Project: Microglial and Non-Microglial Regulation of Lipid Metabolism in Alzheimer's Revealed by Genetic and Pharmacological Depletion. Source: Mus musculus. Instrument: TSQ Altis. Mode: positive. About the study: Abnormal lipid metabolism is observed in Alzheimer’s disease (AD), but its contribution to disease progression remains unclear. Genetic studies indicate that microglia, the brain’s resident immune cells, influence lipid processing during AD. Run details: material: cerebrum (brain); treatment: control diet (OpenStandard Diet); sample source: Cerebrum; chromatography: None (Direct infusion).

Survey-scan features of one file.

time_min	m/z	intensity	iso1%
0.39	583.8	1.9e4	-
0.39	482.0	1.9e4	-
0.39	440.2	1.4e4	-
0.39	553.3	1.3e4	-
0.39	541.9	1.3e4	-
0.39	539.7	1.1e4	-
0.41	338.0	7.0e5	-
0.41	423.2	3.2e5	23
0.41	422.2	2.0e5	-
0.41	277.1	1.6e5	-
0.41	193.0	1.5e5	-
0.41	281.0	1.1e5	-
0.41	464.3	9.5e4	-
0.41	463.4	8.6e4	-
0.41	532.3	8.5e4	35
0.41	291.1	8.2e4	-
0.41	522.2	7.8e4	-
0.41	521.4	7.1e4	-
0.41	433.1	4.9e4	-
0.41	427.3	4.6e4	-
0.41	501.2	3.7e4	-
0.41	216.2	3.7e4	-
0.41	352.2	3.0e4	-
0.41	599.4	2.5e4	-
0.41	554.5	2.1e4	-
0.41	374.0	1.7e4	-
0.41	534.8	1.6e4	-
0.41	598.7	1.5e4	-
0.41	555.9	1.4e4	-
0.42	293.1	2.1e5	12
0.42	395.2	1.6e5	-
0.42	309.1	1.5e5	-
0.42	549.3	9.6e4	30
0.42	518.3	9.4e4	-
0.42	473.6	8.3e4	45
0.42	592.2	7.6e4	-
0.42	593.2	6.2e4	-
0.42	506.1	5.1e4	-
0.42	589.6	4.4e4	-
0.42	416.4	4.1e4	-
0.42	336.2	3.9e4	-
0.42	550.0	3.6e4	-
0.42	308.1	3.1e4	-
0.42	511.3	2.6e4	-
0.42	538.3	2.6e4	-
0.42	591.7	2.4e4	-
0.42	487.0	1.6e4	-
0.42	156.1	1.6e4	-
0.42	238.0	1.6e4	-
0.42	152.0	1.2e4	-
0.42	461.2	1.0e4	-
0.44	329.1	5.9e5	15
0.44	410.2	2.9e5	-
0.44	263.1	2.9e5	-
0.44	173.0	2.8e5	-
0.44	328.2	2.8e5	-
0.44	411.1	2.1e5	18
0.44	262.0	1.9e5	-
0.44	415.1	1.8e5	-
0.44	313.1	1.5e5	-
0.44	409.5	1.3e5	-
0.44	297.1	1.0e5	-
0.44	438.2	8.5e4	-
0.44	392.1	7.9e4	-
0.44	210.1	6.5e4	-
0.44	439.2	6.4e4	-
0.44	234.0	2.8e4	-
0.44	455.0	1.3e4	-
